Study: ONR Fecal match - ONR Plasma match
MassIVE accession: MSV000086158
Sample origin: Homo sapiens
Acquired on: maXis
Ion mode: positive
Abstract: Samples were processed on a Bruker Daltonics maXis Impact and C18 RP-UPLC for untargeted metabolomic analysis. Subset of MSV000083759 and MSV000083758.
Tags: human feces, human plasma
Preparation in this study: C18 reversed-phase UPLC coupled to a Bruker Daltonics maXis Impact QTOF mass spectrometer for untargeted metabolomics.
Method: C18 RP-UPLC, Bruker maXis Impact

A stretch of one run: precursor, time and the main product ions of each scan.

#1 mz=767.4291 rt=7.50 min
"m/e","int"
"125.0935","6"
"153.0931","6"
"155.1062","5"
"167.1074","5"
"171.1011","7"
"209.1160","4"
"211.0956","4"
"227.1275","23"
"245.1373","6"
"335.1823","5"
"351.2153","7"
"397.2214","4"
"415.2346","4"
"437.2144","7"
"439.2336","6"
"563.3232","4"
"579.3170","8"
"625.3137","4"
"763.4441","6"
"764.4307","32"
"765.4413","100"
"767.4288","83"

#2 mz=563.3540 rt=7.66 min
"m/e","int"
"125.0954","6"
"137.0959","5"
"153.0910","6"
"171.1000","5"
"191.1065","5"
"211.0975","4"
"249.1118","6"
"291.1592","5"
"305.1384","6"
"347.2162","6"
"365.1538","5"
"377.2364","5"
"447.2702","13"
"505.3130","10"
"547.3547","4"
"560.3347","12"
"561.3422","100"
"563.3518","99"

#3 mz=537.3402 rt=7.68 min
"m/e","int"
"123.0822","4"
"125.0976","7"
"171.1015","4"
"181.1209","4"
"227.1278","7"
"245.1403","5"
"275.1993","7"
"277.2155","4"
"291.1949","4"
"293.2076","5"
"349.2370","4"
"534.3490","19"
"535.3246","95"
"537.3406","100"

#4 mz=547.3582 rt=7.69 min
"m/e","int"
"107.0856","4"
"125.0970","6"
"191.1792","4"
"227.1291","4"
"233.1140","11"
"251.1271","4"
"335.2220","5"
"339.2523","18"
"347.2231","4"
"349.1998","4"
"403.2428","7"
"429.2575","4"
"544.3348","7"
"545.3426","89"
"547.3585","100"

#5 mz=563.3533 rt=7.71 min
"m/e","int"
"125.0983","4"
"171.1026","4"
"209.1155","5"
"249.1115","4"
"267.1205","4"
"347.2186","6"
"363.2087","5"
"377.2667","4"
"447.2706","10"
"505.3158","14"
"547.3542","7"
"560.3260","14"
"561.3397","93"
"563.3568","100"

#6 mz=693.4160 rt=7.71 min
"m/e","int"
"97.1027","7"
"125.0975","6"
"153.0904","6"
"171.1010","9"
"193.1202","5"
"227.1272","15"
"265.1417","4"
"275.2008","5"
"289.1805","4"
"293.2123","5"
"365.2315","5"
"393.2274","4"
"439.2336","5"
"479.2697","4"
"505.3188","5"
"535.3261","4"
"577.3307","4"
"579.3520","8"
"649.3527","7"
"690.4264","22"
"691.4109","69"
"693.4207","100"

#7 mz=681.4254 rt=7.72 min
"m/e","int"
"95.0862","5"
"121.1011","4"
"123.0809","4"
"143.1066","4"
"151.1126","6"
"153.0910","4"
"155.1079","4"
"171.1033","6"
"189.1142","5"
"211.0957","5"
"227.1288","7"
"245.1393","5"
"291.1940","5"
"345.2348","8"
"379.2421","4"
"385.1819","5"
"437.2142","8"
"493.2788","16"
"521.3068","4"
"678.4211","28"
"679.4159","88"
"681.4266","100"

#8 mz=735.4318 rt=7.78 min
"m/e","int"
"125.0970","4"
"155.1058","3"
"171.1016","5"
"211.0952","4"
"227.1299","7"
"251.1281","2"
"293.2132","2"
"321.2072","7"
"407.2015","2"
"419.2455","3"
"437.2133","5"
"439.2325","9"
"440.2325","5"
"547.3209","6"
"549.3431","3"
"577.3282","4"
"579.3404","2"
"609.3292","3"
"717.4202","2"
"732.4345","14"
"733.4194","45"
"735.4304","100"

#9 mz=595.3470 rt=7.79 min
"m/e","int"
"95.0848","3"
"109.0990","3"
"123.0424","3"
"125.0972","3"
"139.1108","4"
"207.1371","3"
"211.0921","6"
"213.1102","3"
"225.1071","4"
"227.1310","6"
"293.2057","4"
"351.1771","3"
"371.2438","5"
"385.2615","3"
"393.2256","11"
"407.2418","10"
"451.2296","10"
"452.2355","4"
"592.3873","17"
"593.3362","50"
"593.3605","51"
"595.3458","100"

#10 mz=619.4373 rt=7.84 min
"m/e","int"
"289.9427","4"
"291.9378","3"
"311.9488","3"
"331.9547","9"
"333.9502","3"
"351.9594","5"
"353.9574","4"
"393.9712","15"
"413.9772","11"
"415.9737","12"
"455.9871","12"
"457.9830","6"
"475.9945","17"
"477.9880","29"
"540.0060","75"
"541.0081","7"
"558.0166","24"
"617.3703","15"
"619.4385","100"

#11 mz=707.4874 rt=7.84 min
"m/e","int"
"95.0847","2"
"125.0952","3"
"135.0795","3"
"135.1179","2"
"139.0736","1"
"149.0981","2"
"171.1020","2"
"209.1167","1"
"211.0949","2"
"227.1285","6"
"245.1407","2"
"275.2017","1"
"277.1813","1"
"291.1980","1"
"415.2282","2"
"521.3125","2"
"547.3600","3"
"549.3395","2"
"661.3609","2"
"704.4281","7"
"705.4232","29"
"707.4896","100"

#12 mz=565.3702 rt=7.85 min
"m/e","int"
"347.2175","6"
"421.2586","4"
"447.2757","6"
"449.2903","6"
"547.3575","15"
"548.3652","6"
"562.3405","24"
"562.3976","25"
"563.3550","100"
"565.3708","93"

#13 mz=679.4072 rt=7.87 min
"m/e","int"
"125.0968","4"
"177.1316","2"
"211.0947","4"
"227.1257","7"
"249.1477","2"
"265.1772","5"
"267.1191","2"
"281.1349","2"
"291.1946","2"
"293.1713","2"
"333.1665","2"
"437.2147","7"
"438.2249","2"
"489.2779","2"
"491.2988","13"
"492.2976","5"
"493.2764","2"
"505.3118","2"
"561.3418","3"
"676.4094","10"
"677.4179","39"
"679.4064","100"

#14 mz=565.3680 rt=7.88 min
"m/e","int"
"547.3624","12"
"562.3469","25"
"562.4017","32"
"563.3551","100"
"565.3707","78"

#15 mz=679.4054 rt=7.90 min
"m/e","int"
"125.0958","3"
"135.0797","3"
"167.1062","3"
"171.1050","3"
"184.0742","16"
"209.1153","4"
"227.1288","7"
"265.1790","6"
"277.2173","4"
"291.1968","5"
"333.1665","3"
"379.2442","3"
"393.2270","4"
"437.2178","4"
"491.2948","13"
"519.3326","4"
"561.3365","6"
"563.3494","4"
"676.4029","16"
"676.4473","10"
"677.4278","66"
"679.4055","100"

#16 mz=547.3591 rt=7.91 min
"m/e","int"
"191.1040","3"
"233.1185","3"
"249.1466","3"
"337.2339","3"
"339.2520","3"
"431.2775","4"
"544.3358","5"
"545.3465","63"
"547.3598","100"

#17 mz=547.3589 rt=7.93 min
"m/e","int"
"125.0947","2"
"171.1020","2"
"189.1152","2"
"227.1266","4"
"245.1384","3"
"249.1487","3"
"335.2224","3"
"431.2734","2"
"447.2735","2"
"544.3318","4"
"545.3463","43"
"547.3596","100"

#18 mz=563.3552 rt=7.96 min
"m/e","int"
"123.0423","3"
"191.1028","4"
"193.1187","4"
"211.0947","4"
"277.1783","5"
"319.2243","8"
"320.2256","5"
"335.1829","4"
"363.2127","4"
"375.2485","6"
"449.2824","5"
"547.3614","3"
"560.3267","6"
"560.3592","6"
"561.3409","78"
"563.3549","100"

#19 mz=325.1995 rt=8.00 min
"m/e","int"
"95.0862","5"
"98.9756","6"
"107.0854","4"
"109.1048","3"
"121.1012","3"
"133.1047","3"
"135.1202","3"
"147.1169","7"
"173.0592","3"
"186.2204","4"
"233.1390","4"
"269.1381","8"
"325.1989","100"

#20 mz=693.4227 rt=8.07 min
"m/e","int"
"99.0812","4"
"171.1018","6"
"191.1059","5"
"193.1227","5"
"211.0942","5"
"223.1321","4"
"227.1287","13"
"245.1432","5"
"277.1400","4"
"279.1597","4"
"371.2477","4"
"379.2084","4"
"393.2297","5"
"437.2201","6"
"445.2343","4"
"505.3148","8"
"507.3215","6"
"575.3441","4"
"675.4197","4"
"690.4206","22"
"691.4086","86"
"693.4193","100"

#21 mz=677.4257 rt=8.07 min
"m/e","int"
"125.0969","9"
"171.1032","6"
"184.0747","10"
"205.1226","5"
"213.1099","5"
"227.1276","16"
"245.1395","6"
"309.1679","5"
"347.2191","5"
"365.1961","6"
"439.2335","5"
"493.3208","5"
"517.3102","5"
"521.2978","5"
"559.3259","6"
"561.3425","8"
"562.3461","5"
"663.4162","5"
"674.3948","20"
"674.4303","26"
"675.4123","89"
"677.4301","100"

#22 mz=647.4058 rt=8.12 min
"m/e","int"
"107.0869","4"
"137.0952","4"
"139.0787","5"
"147.1160","5"
"151.1105","5"
"167.0695","4"
"189.1132","4"
"191.1066","8"
"207.1007","5"
"227.1273","7"
"261.1506","4"
"293.1695","5"
"317.1730","6"
"333.1701","5"
"333.1969","4"
"349.1593","5"
"489.2843","4"
"529.3470","6"
"531.3615","5"
"644.3921","12"
"645.4021","92"
"647.4145","100"

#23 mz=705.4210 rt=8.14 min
"m/e","int"
"123.0812","5"
"125.0955","5"
"151.1075","6"
"171.1027","5"
"184.0742","4"
"207.0983","4"
"211.0934","5"
"227.1285","16"
"235.1316","5"
"291.1981","8"
"292.1977","5"
"437.2143","7"
"447.2766","5"
"477.3022","4"
"517.3194","9"
"537.3270","5"
"545.3447","11"
"547.3632","8"
"701.4226","6"
"702.4297","25"
"703.4366","90"
"705.4234","100"

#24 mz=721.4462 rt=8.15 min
"m/e","int"
"125.0968","8"
"171.1039","9"
"193.1232","15"
"227.1289","10"
"245.1389","5"
"249.1076","4"
"291.1960","15"
"292.2003","6"
"365.2336","4"
"397.2211","5"
"415.2304","4"
"533.3365","5"
"535.3319","9"
"718.4354","25"
"719.4324","100"
"721.4498","66"

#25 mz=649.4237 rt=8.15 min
"m/e","int"
"107.0844","4"
"123.0806","5"
"193.1220","5"
"333.2017","4"
"431.2755","5"
"433.2922","4"
"493.3397","4"
"533.3463","5"
"646.4025","29"
"647.4078","100"
"649.4263","77"

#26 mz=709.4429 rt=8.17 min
"m/e","int"
"125.0970","6"
"133.1012","5"
"171.1035","6"
"211.0955","6"
"213.1114","5"
"227.1299","7"
"291.1911","4"
"401.2302","4"
"437.2137","7"
"519.3323","6"
"521.3466","8"
"523.3469","5"
"547.3320","4"
"706.4230","37"
"707.4329","100"
"707.4885","99"
"709.4416","85"

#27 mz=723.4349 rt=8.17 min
"m/e","int"
"109.1036","6"
"125.0960","6"
"163.0738","4"
"193.1239","7"
"227.1281","20"
"291.1964","10"
"293.2129","6"
"397.2189","4"
"425.2184","4"
"535.3376","11"
"581.3331","5"
"705.4428","5"
"719.4319","5"
"720.4374","34"
"721.4463","100"

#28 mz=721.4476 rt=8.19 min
"m/e","int"
"97.1004","4"
"125.0960","10"
"143.1081","5"
"153.0922","6"
"167.1059","6"
"171.1042","7"
"227.1284","13"
"291.1991","10"
"393.2260","5"
"519.3283","4"
"533.3417","5"
"561.3381","6"
"718.4426","24"
"719.4370","100"
"721.4487","91"

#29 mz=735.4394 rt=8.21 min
"m/e","int"
"111.0815","5"
"125.0962","10"
"157.1002","5"
"159.1161","6"
"171.1027","9"
"209.1205","6"
"213.1156","6"
"223.1317","5"
"227.1296","15"
"291.2029","6"
"377.2621","5"
"393.2283","8"
"417.2243","8"
"435.2396","8"
"477.2815","5"
"533.3450","5"
"617.3578","5"
"693.4559","5"
"719.4455","6"
"731.4321","7"
"732.4384","44"
"733.4568","100"

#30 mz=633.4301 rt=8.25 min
"m/e","int"
"99.0779","5"
"147.1178","4"
"151.1111","5"
"171.1026","5"
"193.1213","4"
"315.1558","4"
"317.1739","64"
"318.1754","11"
"319.1533","4"
"323.1562","4"
"333.1679","14"
"335.1835","7"
"337.2311","4"
"339.2481","8"
"347.1833","4"
"443.3553","6"
"444.3526","5"
"477.3181","4"
"619.3828","4"
"630.4075","18"
"631.4122","83"
"633.4301","100"

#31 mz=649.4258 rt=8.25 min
"m/e","int"
"125.0972","4"
"275.2009","4"
"337.1985","6"
"349.1643","5"
"491.3228","4"
"493.3488","8"
"531.2673","4"
"646.4029","22"
"647.4134","100"
"649.4278","88"

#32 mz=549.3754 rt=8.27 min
"m/e","int"
"509.2777","8"
"546.3510","13"
"547.3597","78"
"549.3755","100"

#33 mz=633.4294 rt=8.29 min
"m/e","int"
"95.0867","6"
"123.0794","9"
"159.1176","5"
"165.1293","4"
"167.1060","6"
"171.1021","6"
"181.1212","4"
"227.1286","5"
"249.1444","6"
"317.1721","23"
"318.1789","10"
"321.2385","5"
"333.1703","14"
"335.1830","6"
"425.3472","5"
"443.3492","15"
"444.3573","4"
"475.3031","5"
"517.3098","4"
"630.4028","23"
"631.4152","82"
"633.4291","100"

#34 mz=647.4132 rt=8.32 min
"m/e","int"
"149.0979","4"
"165.0900","4"
"181.1234","3"
"189.1260","4"
"191.1059","3"
"227.1297","5"
"249.1112","4"
"317.1683","3"
"347.1565","4"
"349.1657","4"
"377.2314","3"
"379.2019","3"
"419.2453","4"
"489.3163","6"
"493.3510","4"
"503.2962","5"
"529.3093","3"
"529.3511","6"
"531.3698","6"
"644.4029","10"
"645.3983","79"
"647.4129","100"

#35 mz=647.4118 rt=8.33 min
"m/e","int"
"109.0649","3"
"121.1031","4"
"125.0575","4"
"163.1134","4"
"171.1051","4"
"183.1021","4"
"249.1476","5"
"305.1779","4"
"333.1710","4"
"333.2050","5"
"363.2148","6"
"431.2681","4"
"489.3165","3"
"490.3313","3"
"505.2968","5"
"529.3557","8"
"531.3625","5"
"533.3086","3"
"533.3514","4"
"644.4036","16"
"645.4005","62"
"647.4127","100"

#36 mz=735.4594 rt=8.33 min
"m/e","int"
"109.1025","4"
"125.0955","4"
"133.1013","5"
"149.0944","4"
"207.1371","4"
"211.0983","7"
"227.1272","13"
"249.1098","6"
"333.2031","6"
"361.2083","5"
"367.2083","4"
"437.2181","12"
"491.3338","6"
"547.3632","8"
"548.3762","5"
"703.4272","4"
"715.4541","4"
"717.4590","6"
"731.4716","7"
"732.4342","30"
"733.4423","95"
"735.4604","100"

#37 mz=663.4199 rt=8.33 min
"m/e","int"
"125.0964","5"
"131.0882","6"
"136.0618","5"
"161.0998","5"
"171.1137","5"
"193.1197","7"
"227.1303","7"
"277.1435","5"
"293.1816","5"
"305.1728","7"
"311.2939","6"
"317.1720","10"
"347.2206","6"
"435.2305","5"
"475.3051","5"
"545.3425","13"
"547.3597","12"
"548.3711","5"
"603.3885","6"
"643.4161","5"
"660.4095","29"
"661.4249","100"

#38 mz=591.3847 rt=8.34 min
"m/e","int"
"125.0979","6"
"165.0905","6"
"171.1009","5"
"209.1198","5"
"211.0979","6"
"223.1295","6"
"225.1118","7"
"277.1750","5"
"317.1771","6"
"335.1940","5"
"393.2206","7"
"405.2589","6"
"407.2389","9"
"417.2690","5"
"435.2643","5"
"451.2292","6"
"473.2847","5"
"475.3045","5"
"588.3904","14"
"588.5532","6"
"589.3698","94"
"591.3861","100"

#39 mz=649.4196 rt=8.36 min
"m/e","int"
"125.0961","7"
"349.1646","4"
"491.3291","8"
"505.3092","5"
"509.3109","6"
"533.3190","5"
"631.4214","4"
"646.4010","25"
"647.4129","100"
"649.4250","54"

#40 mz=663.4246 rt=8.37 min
"m/e","int"
"95.0854","4"
"127.1120","4"
"147.1169","5"
"227.1312","5"
"279.1547","4"
"291.1935","6"
"305.1717","6"
"311.2965","4"
"317.1727","15"
"347.2169","4"
"349.1997","5"
"363.2163","7"
"421.2599","4"
"505.2943","5"
"507.3273","6"
"545.3049","4"
"545.3495","14"
"547.3546","10"
"548.3592","6"
"660.4200","25"
"661.4222","92"
"663.4275","100"

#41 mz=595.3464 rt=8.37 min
"m/e","int"
"95.0868","5"
"137.0972","5"
"147.1156","5"
"165.0912","6"
"181.1242","6"
"211.0953","7"
"223.1306","5"
"239.1266","10"
"291.1622","5"
"339.1717","5"
"371.2462","5"
"379.2057","6"
"393.2265","5"
"407.2371","13"
"421.2655","5"
"451.2320","14"
"478.3029","5"
"531.2667","6"
"553.3472","5"
"592.3904","45"
"593.3951","100"
"595.3492","88"

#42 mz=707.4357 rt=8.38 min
"m/e","int"
"125.0975","6"
"159.1194","5"
"165.0895","7"
"181.1223","7"
"184.0712","7"
"191.1067","7"
"195.0975","6"
"249.1059","5"
"277.2268","5"
"377.1988","5"
"409.2296","7"
"519.3328","7"
"521.3375","5"
"535.3359","6"
"547.3560","9"
"561.3569","6"
"563.3516","6"
"687.4393","5"
"703.4277","8"
"704.4418","36"
"705.4355","88"
"707.4336","100"

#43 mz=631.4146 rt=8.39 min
"m/e","int"
"125.0934","7"
"133.1040","6"
"139.0764","6"
"151.1135","8"
"159.1155","6"
"209.1146","8"
"227.1285","8"
"249.1485","5"
"275.2029","6"
"317.1725","43"
"318.1719","6"
"333.1692","18"
"335.1814","13"
"335.2184","7"
"363.2149","6"
"475.3059","5"
"515.2973","5"
"613.3655","5"
"613.4043","5"
"628.3890","12"
"629.4069","91"
"631.4149","100"

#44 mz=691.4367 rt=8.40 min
"m/e","int"
"95.0849","6"
"123.0836","5"
"125.0955","9"
"165.1280","8"
"171.1053","6"
"189.1133","8"
"209.1136","5"
"227.1271","22"
"245.1402","8"
"249.1460","7"
"293.2133","6"
"345.2095","5"
"363.2167","5"
"417.2309","5"
"475.2996","6"
"507.3646","6"
"531.3630","7"
"535.3397","7"
"551.3201","6"
"688.4209","19"
"689.4255","99"
"691.4362","100"

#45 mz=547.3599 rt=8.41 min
"m/e","int"
"109.1026","2"
"223.1320","2"
"227.1280","3"
"245.1389","2"
"321.2396","2"
"361.2327","2"
"401.2319","5"
"417.2667","2"
"435.2721","4"
"544.3387","3"
"545.3448","49"
"547.3615","100"

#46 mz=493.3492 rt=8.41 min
"m/e","int"
"97.0647","4"
"107.0849","8"
"119.0869","8"
"123.1142","4"
"125.0585","5"
"125.0946","4"
"131.0853","4"
"147.1187","10"
"161.0971","4"
"167.1072","4"
"175.1095","5"
"205.1193","5"
"239.1298","7"
"249.1470","12"
"291.1548","4"
"331.1874","4"
"335.2216","4"
"365.2622","4"
"490.3297","8"
"491.3345","88"
"493.3493","100"

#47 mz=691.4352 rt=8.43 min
"m/e","int"
"109.1034","6"
"125.0988","6"
"171.1039","10"
"177.1278","6"
"179.1061","5"
"189.1119","8"
"209.1175","6"
"227.1280","28"
"245.1409","9"
"277.1805","7"
"393.2260","14"
"397.2187","7"
"415.2347","8"
"417.2602","6"
"489.3462","6"
"491.3323","6"
"507.3624","9"
"547.3585","7"
"687.4293","5"
"688.4373","30"
"689.4261","91"
"691.4368","100"

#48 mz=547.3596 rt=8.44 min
"m/e","int"
"107.0838","2"
"119.0857","2"
"249.1069","2"
"401.2293","3"
"403.2430","2"
"509.2818","3"
"544.3659","3"
"545.3450","41"
"547.3603","100"

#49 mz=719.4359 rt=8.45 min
"m/e","int"
"125.0974","6"
"153.0930","9"
"171.1103","5"
"249.1449","7"
"331.1862","5"
"401.2216","5"
"405.2258","4"
"419.2361","9"
"429.2540","4"
"437.2125","5"
"447.2616","5"
"502.3162","5"
"503.2934","5"
"519.3268","5"
"533.3418","4"
"535.3254","4"
"602.3750","5"
"701.4216","6"
"715.4723","7"
"716.4406","24"
"717.4489","80"
"719.4347","100"

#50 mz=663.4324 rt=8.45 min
"m/e","int"
"109.1006","5"
"121.0998","6"
"135.1167","5"
"155.1057","7"
"163.0722","6"
"195.1014","5"
"211.0960","8"
"251.1259","6"
"275.2043","5"
"305.1714","7"
"317.1799","8"
"347.2164","9"
"348.2231","5"
"363.2136","7"
"431.2650","5"
"501.3204","6"
"545.3401","17"
"547.3525","15"
"660.4120","22"
"660.4514","23"
"661.4282","100"
"663.4293","89"

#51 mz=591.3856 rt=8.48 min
"m/e","int"
"411.3617","100"
"412.3664","28"
"589.3714","28"
"589.4192","29"
"591.3875","28"

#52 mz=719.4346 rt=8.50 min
"m/e","int"
"99.0796","7"
"109.1031","7"
"125.0966","8"
"153.0895","7"
"165.1246","5"
"189.1131","8"
"195.1018","6"
"227.1320","9"
"249.1126","6"
"291.1889","6"
"367.2091","6"
"401.2241","8"
"419.2398","9"
"431.2765","6"
"449.2902","9"
"493.3348","6"
"517.3132","6"
"545.3567","6"
"547.3665","6"
"716.4005","14"
"716.4642","29"
"717.4498","100"

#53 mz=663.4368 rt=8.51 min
"m/e","int"
"125.0961","5"
"175.1121","7"
"193.1224","8"
"227.1284","6"
"279.1540","6"
"305.1754","9"
"311.2970","5"
"333.1711","6"
"347.2224","11"
"361.2033","6"
"363.2152","8"
"379.2047","5"
"437.2552","5"
"461.2853","7"
"545.3488","12"
"546.3536","5"
"547.3630","14"
"548.3599","5"
"603.3895","5"
"660.4172","37"
"661.4272","100"
"663.4351","96"

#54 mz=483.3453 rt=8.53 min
"m/e","int"
"95.0482","6"
"95.0871","4"
"97.1017","5"
"109.1007","4"
"111.0821","4"
"125.0603","7"
"125.0990","4"
"129.1258","3"
"135.0447","3"
"135.0794","4"
"149.0968","4"
"171.1004","3"
"179.1050","4"
"189.1095","6"
"209.1135","5"
"311.2910","5"
"375.1714","5"
"480.3372","10"
"481.3412","9"
"483.3456","100"

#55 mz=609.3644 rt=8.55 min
"m/e","int"
"121.0997","4"
"123.0424","4"
"125.0978","5"
"147.1197","4"
"153.0924","6"
"165.0918","4"
"171.1036","4"
"211.0933","4"
"227.1268","4"
"239.1269","14"
"263.1646","4"
"283.2622","5"
"307.1870","5"
"393.2265","11"
"421.2555","13"
"422.2617","5"
"465.2508","15"
"565.3438","8"
"569.3781","4"
"606.4000","13"
"607.4095","32"
"609.3610","100"

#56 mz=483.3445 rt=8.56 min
"m/e","int"
"97.1006","7"
"109.0652","7"
"109.1000","11"
"111.0455","8"
"119.0857","10"
"123.0403","6"
"125.0972","8"
"133.0993","5"
"135.0797","6"
"149.0956","9"
"167.0400","6"
"167.1084","11"
"207.1031","5"
"245.1343","7"
"319.1167","6"
"480.3372","13"
"481.2798","7"
"481.3176","19"
"483.3440","100"

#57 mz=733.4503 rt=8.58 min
"m/e","int"
"125.0958","3"
"139.0763","3"
"140.0736","3"
"155.1077","4"
"189.1142","4"
"211.0984","5"
"219.1014","3"
"227.1249","4"
"319.2264","4"
"349.2024","3"
"401.2297","5"
"403.2427","3"
"433.2283","3"
"435.2330","4"
"545.3445","6"
"578.4149","3"
"675.4188","3"
"689.4254","3"
"729.4550","3"
"730.4523","14"
"731.4563","59"
"733.4544","100"

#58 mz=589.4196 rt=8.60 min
"m/e","int"
"125.0968","4"
"147.1152","3"
"171.1007","3"
"179.1031","2"
"183.1010","3"
"201.1297","2"
"207.1396","3"
"213.1132","3"
"227.1264","4"
"261.1505","2"
"263.1608","3"
"291.1588","3"
"293.1746","3"
"317.1724","31"
"318.1735","5"
"399.2840","4"
"411.3638","4"
"586.3396","2"
"586.3782","5"
"587.3887","16"
"587.5454","15"
"589.4255","100"

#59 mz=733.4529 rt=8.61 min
"m/e","int"
"149.0954","4"
"151.1124","5"
"211.0962","4"
"227.1314","5"
"273.1880","4"
"277.2238","4"
"295.1560","5"
"345.2358","4"
"365.1963","6"
"387.2313","4"
"395.2644","5"
"415.2365","4"
"433.2191","5"
"433.2582","7"
"437.2066","4"
"455.2329","5"
"545.3466","8"
"615.3899","5"
"729.4633","6"
"730.4581","26"
"731.4615","83"
"733.4551","100"

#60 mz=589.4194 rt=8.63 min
"m/e","int"
"109.0997","4"
"111.0452","4"
"125.0977","8"
"153.0888","5"
"155.0853","3"
"165.0899","3"
"171.1011","4"
"223.1308","4"
"267.1541","3"
"275.1671","4"
"317.1727","38"
"318.1769","12"
"319.1855","3"
"345.2378","3"
"375.2474","4"
"447.2761","4"
"461.2933","4"
"519.2590","3"
"586.3881","8"
"587.3842","44"
"587.5457","31"
"589.4216","100"
